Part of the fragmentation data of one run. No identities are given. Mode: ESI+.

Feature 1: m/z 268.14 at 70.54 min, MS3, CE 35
• 212.1165 (999)

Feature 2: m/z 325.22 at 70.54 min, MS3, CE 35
• 101.0982 (72)
• 109.1226 (42)
• 123.2011 (127)
• 141.0535 (76)
• 142.6858 (87)
• 151.1219 (84)
• 164.9856 (56)
• 169.0930 (87)
• 171.1116 (83)
• 173.2299 (133)
• 183.0381 (125)
• 185.0742 (62)
• 197.0046 (48)
• 209.2055 (52)
• 211.1346 (110)
• 223.1449 (43)
• 225.2479 (95)
• 236.9813 (138)
• 241.1576 (97)
• 243.0334 (41)
• 247.1061 (458)
• 283.0487 (72)
• 289.3238 (155)
• 307.2491 (999)

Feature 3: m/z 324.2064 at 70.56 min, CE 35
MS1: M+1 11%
• 268.2409 (999)

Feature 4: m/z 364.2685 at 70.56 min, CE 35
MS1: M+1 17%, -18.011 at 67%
• 107.0602 (181)
• 110.1237 (71)
• 118.9950 (112)
• 127.1674 (126)
• 139.0798 (44)
• 140.9863 (48)
• 149.0332 (100)
• 152.9420 (106)
• 172.0074 (48)
• 172.9008 (63)
• 175.2127 (108)
• 182.9986 (167)
• 201.1608 (54)
• 203.0614 (228)
• 214.9661 (135)
• 235.0381 (124)
• 241.0449 (51)
• 261.1838 (44)
• 267.2135 (43)
• 269.1819 (223)
• 277.2126 (224)
• 279.3072 (104)
• 283.2000 (245)
• 293.2196 (175)
• 303.9445 (150)
• 305.2188 (422)
• 307.2652 (96)
• 315.1419 (473)
• 328.2618 (300)
• 329.1529 (228)
• 336.3223 (44)
• 346.3142 (962)
• 347.0256 (999)
• 349.6783 (160)
• 355.3997 (171)

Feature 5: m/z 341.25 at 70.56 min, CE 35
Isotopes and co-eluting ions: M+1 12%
• 134.8434 (60)
• 245.2368 (61)
• 247.2532 (41)
• 305.3124 (64)
• 323.3122 (999)

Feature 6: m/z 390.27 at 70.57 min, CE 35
• 337.2521 (69)
• 341.2950 (999)
• 355.1410 (814)
• 359.2434 (145)
• 371.7914 (86)
• 372.8500 (462)

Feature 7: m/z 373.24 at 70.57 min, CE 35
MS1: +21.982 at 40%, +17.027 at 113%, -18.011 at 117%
• 150.8780 (229)
• 153.0001 (135)
• 170.9650 (403)
• 173.2052 (54)
• 175.2080 (132)
• 193.8281 (49)
• 211.1558 (181)
• 221.1205 (376)
• 223.0876 (107)
• 235.2173 (100)
• 261.2975 (49)
• 265.0055 (383)
• 273.2003 (108)
• 279.1218 (223)
• 281.1254 (122)
• 283.2142 (153)
• 287.1451 (189)
• 293.1118 (157)
• 297.9180 (122)
• 301.3611 (307)
• 312.9485 (205)
• 320.2205 (143)
• 327.3767 (181)
• 355.2442 (999)
• 364.0230 (193)

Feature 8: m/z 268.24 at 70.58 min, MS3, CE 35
• 212.0616 (999)
• 252.1084 (74)

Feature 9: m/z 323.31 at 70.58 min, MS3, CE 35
• 101.2306 (85)
• 109.0094 (114)
• 121.0411 (60)
• 129.0658 (62)
• 135.2253 (230)
• 149.0479 (263)
• 151.0072 (97)
• 156.9648 (73)
• 165.1039 (201)
• 169.0476 (348)
• 177.2695 (63)
• 182.9944 (256)
• 191.3336 (149)
• 192.9360 (120)
• 197.1222 (72)
• 199.2243 (85)
• 205.1792 (154)
• 208.8293 (49)
• 226.3281 (83)
• 227.3031 (66)
• 237.1118 (172)
• 241.3523 (196)
• 245.2845 (125)
• 247.1930 (407)
• 251.2132 (141)
• 259.1970 (141)
• 263.2186 (157)
• 267.4632 (209)
• 270.7349 (49)
• 277.3386 (43)
• 281.1022 (181)
• 285.3786 (51)
• 295.2421 (279)
• 305.3677 (999)
• 307.4662 (99)
• 313.5580 (163)

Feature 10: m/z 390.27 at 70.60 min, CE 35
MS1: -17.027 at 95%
• 161.0666 (44)
• 265.1770 (76)
• 295.3454 (41)
• 341.3242 (999)
• 344.0535 (50)
• 355.2088 (902)
• 359.1176 (87)
• 372.0569 (106)
• 372.9442 (316)

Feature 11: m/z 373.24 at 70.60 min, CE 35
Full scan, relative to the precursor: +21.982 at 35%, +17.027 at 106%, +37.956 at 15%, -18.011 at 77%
• 157.0316 (86)
• 197.2458 (66)
• 221.1229 (48)
• 238.9805 (46)
• 279.1022 (77)
• 288.8801 (49)
• 301.1170 (58)
• 317.2732 (99)
• 331.9721 (99)
• 355.3210 (999)
• 356.2643 (138)

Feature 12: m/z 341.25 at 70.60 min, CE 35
• 204.9906 (57)
• 243.0320 (41)
• 277.3318 (54)
• 295.2695 (53)
• 317.1982 (46)
• 323.2812 (999)

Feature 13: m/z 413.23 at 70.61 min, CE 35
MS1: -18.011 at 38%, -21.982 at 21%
• 179.1330 (61)
• 183.1512 (41)
• 205.9938 (41)
• 213.1958 (89)
• 215.1548 (46)
• 226.7679 (46)
• 241.1773 (54)
• 253.3068 (51)
• 268.1821 (57)
• 269.1310 (80)
• 283.3014 (272)
• 297.1816 (81)
• 299.3605 (84)
• 308.9181 (49)
• 310.9944 (81)
• 325.3969 (108)
• 327.3266 (90)
• 331.1013 (71)
• 339.2171 (154)
• 353.3836 (205)
• 355.4305 (81)
• 367.2610 (138)
• 372.1917 (72)
• 377.4587 (209)
• 395.3003 (999)

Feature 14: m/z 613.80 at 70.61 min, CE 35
• 322.7724 (999)
• 325.2520 (692)
• 472.8220 (422)
• 524.4278 (551)
• 530.9329 (709)
• 555.7720 (210)
• 568.8664 (482)
• 571.8757 (406)
• 576.8991 (300)
• 595.4057 (513)
• 602.1661 (880)

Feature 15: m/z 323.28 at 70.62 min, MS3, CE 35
• 95.0660 (48)
• 149.2211 (83)
• 153.0892 (51)
• 156.9054 (41)
• 163.1599 (69)
• 169.0025 (93)
• 177.2281 (60)
• 183.1846 (87)
• 197.3186 (95)
• 205.1894 (46)
• 227.0206 (60)
• 245.0789 (113)
• 247.2844 (104)
• 249.2893 (44)
• 281.4033 (97)
• 287.3230 (297)
• 295.0990 (84)
• 305.2313 (999)

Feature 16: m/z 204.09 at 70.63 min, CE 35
• 113.9923 (451)
• 126.0096 (519)
• 138.0268 (230)
• 143.9121 (999)
• 145.0247 (93)
• 150.1027 (51)
• 155.9766 (289)
• 167.9518 (920)
• 186.0421 (464)

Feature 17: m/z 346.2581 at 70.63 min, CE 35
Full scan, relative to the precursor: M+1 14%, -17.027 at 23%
• 121.0109 (701)
• 148.9627 (211)
• 171.1360 (486)
• 182.9494 (557)
• 197.1535 (101)
• 234.9865 (526)
• 255.7789 (254)
• 301.1216 (709)
• 310.2424 (999)
• 315.2880 (128)
• 316.1868 (543)
• 328.0079 (831)
• 329.0902 (407)
• 337.1204 (463)

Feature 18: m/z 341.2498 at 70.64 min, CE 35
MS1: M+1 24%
• 281.2324 (41)
• 323.2248 (999)

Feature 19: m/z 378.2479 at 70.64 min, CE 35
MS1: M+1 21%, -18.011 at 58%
• 113.0321 (106)
• 118.1371 (57)
• 121.0879 (66)
• 146.9263 (87)
• 156.9889 (92)
• 169.0282 (136)
• 182.9350 (225)
• 188.9765 (67)
• 193.1661 (130)
• 213.0710 (207)
• 223.0539 (73)
• 240.2241 (94)
• 240.8551 (66)
• 255.0872 (225)
• 273.0262 (216)
• 278.3496 (72)
• 307.1182 (57)
• 309.3755 (85)
• 312.0478 (117)
• 318.0641 (58)
• 325.1404 (64)
• 329.0608 (46)
• 340.9506 (156)
• 342.8778 (392)
• 347.1573 (91)
• 360.2905 (999)
• 361.3074 (175)
• 362.1371 (41)
• 369.4199 (397)

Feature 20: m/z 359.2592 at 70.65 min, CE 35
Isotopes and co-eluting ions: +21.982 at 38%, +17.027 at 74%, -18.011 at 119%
• 251.2272 (84)
• 265.1970 (111)
• 323.2575 (75)
• 340.7273 (89)
• 341.3609 (999)

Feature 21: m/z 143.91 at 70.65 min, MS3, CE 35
• 125.9733 (999)

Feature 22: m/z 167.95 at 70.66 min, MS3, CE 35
• 84.0830 (63)
• 108.0498 (120)
• 109.9678 (611)
• 121.8012 (97)
• 125.9596 (943)
• 126.9597 (142)
• 140.3124 (489)
• 149.9019 (999)

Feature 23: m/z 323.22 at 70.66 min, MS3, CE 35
• 94.9581 (309)
• 105.2275 (437)
• 121.2931 (163)
• 137.2496 (154)
• 149.5059 (334)
• 157.2658 (74)
• 176.9906 (916)
• 184.9154 (184)
• 194.8993 (478)
• 199.0557 (274)
• 235.1373 (155)
• 245.4017 (445)
• 247.2428 (999)
• 254.1730 (202)
• 274.9277 (88)
• 279.3857 (122)
• 281.2659 (129)
• 287.7493 (731)
• 305.2855 (425)

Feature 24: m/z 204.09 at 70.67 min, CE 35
• 95.9338 (101)
• 97.1157 (60)
• 113.9572 (400)
• 126.0169 (612)
• 126.9153 (40)
• 138.0356 (317)
• 144.0061 (999)
• 145.0198 (110)
• 150.0451 (66)
• 156.0319 (254)
• 167.9239 (816)
• 186.0813 (545)

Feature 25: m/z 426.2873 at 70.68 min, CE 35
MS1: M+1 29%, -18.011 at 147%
• 163.0030 (51)
• 182.9781 (41)
• 185.1679 (87)
• 193.1342 (44)
• 197.1416 (41)
• 203.2505 (93)
• 254.8913 (82)
• 265.2712 (51)
• 281.2041 (344)
• 311.3706 (46)
• 336.3269 (384)
• 340.4018 (57)
• 347.2013 (82)
• 358.8727 (41)
• 363.1324 (63)
• 366.3819 (90)
• 379.6573 (91)
• 380.3045 (58)
• 382.2943 (98)
• 385.2513 (434)
• 390.2008 (277)
• 395.2495 (126)
• 398.8078 (41)
• 408.2008 (999)
• 409.2846 (323)

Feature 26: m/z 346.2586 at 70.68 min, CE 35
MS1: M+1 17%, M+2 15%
• 104.8492 (90)
• 137.0231 (80)
• 147.0381 (44)
• 150.8638 (53)
• 151.9834 (149)
• 174.9919 (167)
• 197.1443 (147)
• 211.0274 (61)
• 226.9859 (67)
• 235.2161 (103)
• 236.9724 (173)
• 249.1226 (165)
• 257.2186 (131)
• 258.2166 (41)
• 275.2582 (999)
• 283.1543 (248)
• 285.0371 (117)
• 293.3364 (176)
• 297.2442 (269)
• 300.3326 (70)
• 301.3051 (121)
• 308.1987 (193)
• 311.2692 (220)
• 314.2195 (109)
• 328.4055 (543)
• 329.3104 (73)

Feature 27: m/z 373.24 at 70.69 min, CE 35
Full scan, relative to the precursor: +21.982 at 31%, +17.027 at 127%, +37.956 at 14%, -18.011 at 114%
• 197.2096 (56)
• 259.0204 (101)
• 270.0516 (42)
• 273.1964 (52)
• 277.2922 (45)
• 284.8334 (88)
• 293.1634 (82)
• 327.0651 (76)
• 355.2794 (999)

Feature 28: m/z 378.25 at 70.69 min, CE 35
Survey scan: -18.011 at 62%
• 137.0207 (416)
• 140.9982 (244)
• 150.9257 (129)
• 152.9614 (233)
• 161.0557 (108)
• 173.1732 (75)
• 179.1475 (315)
• 193.0077 (370)
• 194.1835 (179)
• 240.1220 (225)
• 241.2125 (298)
• 246.2773 (142)
• 258.1076 (95)
• 260.2542 (68)
• 288.1571 (199)
• 291.2921 (55)
• 307.9375 (108)
• 310.3055 (125)
• 329.0873 (901)
• 333.0838 (91)
• 342.2961 (278)
• 343.1885 (784)
• 360.1271 (999)
• 361.2439 (251)

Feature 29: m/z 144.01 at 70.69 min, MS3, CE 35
• 125.8685 (999)

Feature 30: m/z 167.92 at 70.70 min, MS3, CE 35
• 68.8968 (74)
• 107.9528 (285)
• 109.9306 (573)
• 125.0582 (50)
• 125.9998 (999)
• 126.9160 (66)
• 148.9668 (165)
• 149.9787 (552)

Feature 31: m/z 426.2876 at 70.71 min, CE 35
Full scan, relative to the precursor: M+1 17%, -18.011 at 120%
• 170.9830 (400)
• 173.1846 (119)
• 180.0865 (172)
• 199.1306 (485)
• 209.0990 (517)
• 215.0980 (278)
• 225.2510 (360)
• 245.0881 (432)
• 263.1388 (97)
• 264.1820 (107)
• 277.2185 (207)
• 283.2431 (294)
• 291.3407 (347)
• 295.2492 (201)
• 306.1656 (605)
• 313.3479 (877)
• 356.0752 (271)
• 363.1600 (142)
• 366.2004 (318)
• 377.3636 (907)
• 380.0844 (107)
• 384.9785 (651)
• 390.3258 (590)
• 391.2825 (346)
• 392.3116 (267)
• 403.1031 (346)
• 408.3404 (999)
• 409.2352 (567)
• 414.2312 (461)

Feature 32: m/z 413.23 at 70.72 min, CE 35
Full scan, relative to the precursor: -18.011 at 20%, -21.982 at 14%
• 125.1096 (40)
• 213.0359 (97)
• 223.2414 (46)
• 239.0302 (94)
• 240.1623 (43)
• 241.1082 (91)
• 257.1640 (115)
• 263.0796 (58)
• 269.1311 (101)
• 285.0953 (92)
• 299.2609 (86)
• 301.3663 (67)
• 311.3590 (49)
• 325.2797 (117)
• 327.2581 (70)
• 339.1625 (71)
• 341.3031 (181)
• 353.0537 (101)
• 367.4180 (76)
• 377.3453 (112)
• 395.2621 (999)

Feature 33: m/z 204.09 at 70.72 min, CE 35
• 95.9482 (87)
• 113.9522 (439)
• 125.9512 (472)
• 126.9115 (103)
• 137.9088 (270)
• 143.9461 (999)
• 150.0199 (45)
• 155.9939 (254)
• 162.0231 (55)
• 168.0286 (972)
• 186.0450 (525)

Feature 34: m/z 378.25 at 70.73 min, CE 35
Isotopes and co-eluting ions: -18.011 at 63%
• 144.8973 (222)
• 147.1319 (358)
• 165.0880 (124)
• 185.8567 (104)
• 229.1866 (239)
• 239.2227 (83)
• 248.1655 (82)
• 257.1329 (54)
• 265.0627 (94)
• 289.2216 (126)
• 320.3593 (107)
• 328.8917 (213)
• 329.7544 (55)
• 333.0167 (45)
• 334.7859 (63)
• 342.7776 (264)
• 360.2924 (999)
• 361.2729 (651)
• 363.4106 (95)

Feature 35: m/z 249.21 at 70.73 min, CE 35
• 116.9768 (140)
• 172.9494 (999)
• 175.0434 (98)
• 231.1238 (209)

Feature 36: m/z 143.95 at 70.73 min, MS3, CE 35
• 125.9903 (999)

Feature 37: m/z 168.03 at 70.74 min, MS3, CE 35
• 109.9261 (621)
• 121.8067 (303)
• 124.0742 (77)
• 125.1838 (78)
• 126.0976 (999)
• 126.7832 (135)
• 137.9549 (70)
• 139.9699 (67)
• 150.0751 (877)

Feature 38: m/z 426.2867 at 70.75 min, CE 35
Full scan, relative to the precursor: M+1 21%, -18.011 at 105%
• 131.0281 (67)
• 160.9632 (52)
• 171.1198 (59)
• 178.9380 (66)
• 183.0806 (51)
• 185.0381 (45)
• 210.0326 (86)
• 211.1893 (41)
• 263.0386 (53)
• 281.8499 (50)
• 297.3553 (58)
• 299.0568 (40)
• 309.9095 (53)
• 336.0534 (234)
• 366.0234 (92)
• 366.9570 (72)
• 380.8166 (159)
• 385.0187 (219)
• 387.9842 (81)
• 390.3275 (57)
• 407.2422 (169)
• 408.3654 (999)
• 409.2165 (90)
• 417.7610 (57)

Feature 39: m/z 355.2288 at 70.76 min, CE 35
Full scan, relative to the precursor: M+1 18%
• 257.2751 (49)
• 311.3622 (73)
• 313.8809 (265)
• 337.2675 (999)
• 338.2158 (59)

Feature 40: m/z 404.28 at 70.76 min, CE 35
• 314.1740 (46)
• 337.2302 (471)
• 341.4151 (57)
• 355.2127 (999)
• 386.3340 (176)

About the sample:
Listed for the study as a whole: food metagenome, blank sample
Acquired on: LTQ-FT (Thermo Fisher Scientific)
Run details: food: Lactic acid bacteria beverages; organism: food metagenome
Data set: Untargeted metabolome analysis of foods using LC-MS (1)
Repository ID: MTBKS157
